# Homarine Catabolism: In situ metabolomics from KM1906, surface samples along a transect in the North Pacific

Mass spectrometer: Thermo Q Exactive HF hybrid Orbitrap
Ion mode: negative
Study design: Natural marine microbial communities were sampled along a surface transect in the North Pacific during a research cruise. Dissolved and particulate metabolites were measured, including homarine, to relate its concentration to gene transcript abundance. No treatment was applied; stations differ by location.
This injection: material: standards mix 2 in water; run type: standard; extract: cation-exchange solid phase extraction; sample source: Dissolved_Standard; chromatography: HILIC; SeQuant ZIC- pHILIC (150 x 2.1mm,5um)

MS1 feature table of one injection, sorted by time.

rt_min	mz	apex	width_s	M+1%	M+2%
17.74	67.029	7.4e4	15	-	-
17.74	201.149	6.3e4	9	-	-
17.74	116.034	6.1e4	16	-	-
17.74	88.047	5.2e4	6	-	-
17.75	123.955	5.2e4	21	-	-
17.77	257.925	8.3e4	25	-	-
17.77	116.079	6.4e4	23	-	-
17.77	290.903	6.1e4	6	-	-
17.77	61.009	5.2e4	6	-	-
17.78	122.035	3.8e5	6	-	-
17.78	198.078	1.5e5	11	-	-
17.78	133.040	1.4e5	9	-	-
17.78	146.072	1.2e5	13	-	-
17.78	150.030	1.1e5	7	-	-
17.78	74.024	9.7e4	8	-	-
17.78	216.089	8.4e4	9	-	-
17.78	135.055	7.9e4	9	-	-
17.78	139.050	6.9e4	9	-	-
17.78	209.975	6.9e4	43	-	-
17.78	271.228	6.9e4	29	-	-
17.78	123.019	6.4e4	15	-	-
17.78	149.008	6.3e4	13	-	-
17.78	100.039	6.0e4	12	-	-
17.78	108.039	5.7e4	7	-	-
17.80	119.024	1.1e5	21	-	-
17.80	199.007	7.0e4	26	-	-
17.81	96.976	4.2e5	13	-	-
17.81	141.000	2.1e5	39	-	-
17.81	414.876	1.0e5	46	-	-
17.81	61.036	6.5e4	10	-	-
17.81	234.932	6.1e4	20	-	-
17.83	136.051	3.9e5	10	-	-
17.83	148.051	3.7e5	11	-	-
17.83	122.035	3.6e5	4	-	-
17.83	82.029	3.5e5	11	-	-
17.83	163.062	3.4e5	10	-	-
17.83	134.035	3.4e5	10	-	-
17.83	131.035	3.3e5	10	-	-
17.83	120.056	3.2e5	13	-	-
17.83	105.045	3.0e5	10	-	-
17.83	82.040	2.6e5	6	-	-
17.83	110.035	2.5e5	4	-	-
17.83	123.055	2.4e5	18	-	-
17.83	107.024	2.4e5	12	-	-
17.83	108.019	2.2e5	6	-	-
17.83	81.045	2.2e5	10	-	-
17.83	95.024	2.2e5	5	-	-
17.83	118.040	2.1e5	37	-	-
17.83	159.067	2.1e5	15	-	-
17.83	133.051	2.1e5	12	-	-
17.83	124.051	2.0e5	17	-	-
17.83	98.024	1.9e5	11	-	-
17.83	111.019	1.8e5	7	-	-
17.83	177.078	1.7e5	12	-	-
17.83	190.073	1.7e5	3	-	-
17.83	147.067	1.7e5	7	-	-
17.83	121.040	1.6e5	11	-	-
17.83	138.066	1.5e5	15	-	-
17.83	187.062	1.5e5	11	-	-
17.83	160.051	1.3e5	9	-	-
17.83	202.073	1.1e5	7	-	-
17.83	116.024	1.0e5	7	-	-
17.83	94.029	9.4e4	45	-	-
17.83	140.046	9.3e4	22	-	-
17.83	164.046	8.2e4	19	-	-
17.83	225.089	7.1e4	6	-	-
17.83	184.062	6.6e4	8	-	-
17.84	66.009	2.9e5	8	-	-
17.84	111.055	2.1e5	12	-	-
17.84	186.078	1.8e5	6	-	-
17.84	99.019	1.1e5	13	-	-
17.84	146.035	1.0e5	13	-	-
17.84	69.008	1.0e5	17	-	-
17.84	330.034	8.0e4	13	-	-
17.84	72.008	7.0e4	39	-	-
17.84	165.078	6.9e4	7	-	-
17.84	177.040	5.8e4	14	-	-
17.84	88.003	5.2e4	8	-	-
17.86	144.110	7.9e4	224	-	-
17.86	156.954	6.3e4	12	-	-
17.86	380.863	5.9e4	8	-	-
17.87	203.869	9.5e4	36	-	-
17.87	118.998	7.3e4	21	-	-
17.87	249.977	5.4e4	8	-	-
17.89	329.031	3.4e5	13	-	-
17.89	473.283	9.7e4	123	-	-
17.90	384.835	5.8e4	7	-	-
17.92	61.017	8.4e4	11	-	-
17.92	285.244	6.3e4	19	-	-
17.92	61.009	6.0e4	14	-	-
17.94	102.063	5.8e4	9	-	-
17.94	158.016	5.5e4	16	-	-
17.95	113.060	5.8e4	7	-	-
17.97	220.936	6.0e4	19	-	-
17.98	96.976	4.3e5	18	-	-
17.98	138.943	9.9e4	21	-	-
17.98	205.867	8.2e4	9	-	-
17.98	318.848	7.2e4	28	-	-
17.98	341.109	5.4e4	6	-	-
18.00	339.904	7.5e4	20	-	-
18.00	141.091	6.1e4	6	-	-
18.00	125.899	5.6e4	10	-	-
18.01	122.035	2.0e5	6	-	-
18.01	215.165	7.8e4	42	-	-
18.01	123.019	6.0e4	6	-	-
18.03	172.062	8.7e4	12	-	-
18.04	290.903	7.0e4	15	-	-
18.04	380.863	6.5e4	11	-	-
18.04	96.056	5.7e4	7	-	-
18.04	316.847	5.7e4	5	-	-
18.04	133.059	5.4e4	15	-	-
18.06	133.040	7.1e4	12	-	-
18.06	177.040	6.9e4	9	-	-
18.06	194.868	5.7e4	12	-	-
18.07	233.924	9.6e4	21	-	-
18.07	170.027	5.9e4	17	-	-
18.07	165.040	5.8e4	13	-	-
18.07	174.961	5.2e4	7	-	-
18.09	239.871	6.8e4	27	-	-
18.09	135.055	6.1e4	9	-	-
18.09	340.840	6.0e4	10	-	-
18.09	112.936	5.9e4	17	-	-
18.09	151.050	5.8e4	7	-	-
18.11	118.040	2.1e5	15	-	-
18.11	226.875	1.5e5	27	-	-
18.11	99.008	8.3e4	30	-	-
18.11	198.078	7.2e4	18	-	-
18.12	135.044	7.4e4	22	-	-
18.12	237.124	7.2e4	6	-	-
18.12	314.887	6.7e4	6	-	-
18.12	161.082	5.5e4	11	-	-
18.15	318.858	3.0e5	9	-	-
18.15	174.946	6.5e4	29	-	-
18.17	90.009	1.5e5	6	-	-
18.17	134.071	9.0e4	17	-	-
18.17	201.077	8.9e4	19	-	-
18.17	234.932	8.5e4	19	-	-
18.17	228.089	8.3e4	6	-	-
18.17	140.046	7.9e4	10	-	-
18.17	116.024	7.8e4	10	-	-
18.17	472.952	6.7e4	10	-	-
18.17	150.030	5.6e4	4	-	-
18.17	108.056	5.5e4	14	-	-
18.17	112.998	5.4e4	10	-	-
18.18	159.067	2.2e5	5	-	-
18.18	119.024	1.3e5	10	-	-
18.18	61.036	6.5e4	14	-	-
18.18	174.067	6.2e4	6	-	-
18.18	118.926	5.6e4	8	-	-
18.18	313.931	5.5e4	21	-	-
18.20	96.976	4.2e5	8	-	-
18.20	146.985	8.1e4	67	-	-
18.20	257.925	7.3e4	11	-	-
18.21	138.987	5.5e4	18	-	-
18.23	61.017	9.8e4	20	-	-
18.23	152.046	7.7e4	11	-	-
18.23	185.118	5.2e4	9	-	-
18.24	151.039	6.9e4	13	-	-
18.24	257.212	5.7e4	13	-	-
18.26	61.017	8.5e4	6	-	-
18.26	125.899	6.5e4	29	-	-
18.26	118.008	5.7e4	19	-	-
18.27	123.901	1.6e5	29	-	-
18.29	148.112	8.0e4	59	-	-
18.32	94.992	4.3e5	98	-	-
18.32	146.024	9.1e4	124	-	-
18.32	135.035	5.6e4	6	-	-
18.32	172.142	5.2e4	7	-	-
18.34	229.181	5.3e4	10	-	-
18.35	194.868	5.2e4	14	-	-
18.37	388.832	8.6e4	23	-	-
18.38	65.013	4.1e5	4	-	-
18.38	82.029	4.1e5	4	-	-
18.38	66.009	3.8e5	5	-	-
18.38	81.045	3.0e5	5	-	-
18.38	107.024	3.0e5	4	-	-
18.38	82.040	2.8e5	5	-	-
18.38	159.067	2.7e5	4	-	-
18.38	65.997	2.5e5	4	-	-
18.38	86.024	2.4e5	20	-	-
18.38	95.024	2.4e5	6	-	-
18.38	124.051	2.3e5	6	-	-
18.38	107.043	2.1e5	11	-	-
18.38	93.008	2.0e5	6	-	-
18.38	110.035	2.0e5	5	-	-
18.38	162.066	2.0e5	14	-	-
18.38	111.055	2.0e5	6	-	-
18.38	177.077	2.0e5	15	-	-
18.38	149.046	1.9e5	8	-	-
18.38	125.035	1.9e5	5	-	-
18.38	97.040	1.9e5	7	-	-
18.38	147.067	1.8e5	9	-	-
18.38	138.066	1.7e5	17	-	-
18.38	67.029	1.3e5	8	-	-
18.38	191.056	1.1e5	10	-	-
18.38	96.056	1.1e5	24	-	-
18.38	138.030	1.1e5	10	-	-
18.38	113.035	1.0e5	20	-	-
18.38	164.046	1.0e5	16	-	-
18.38	84.019	1.0e5	4	-	-
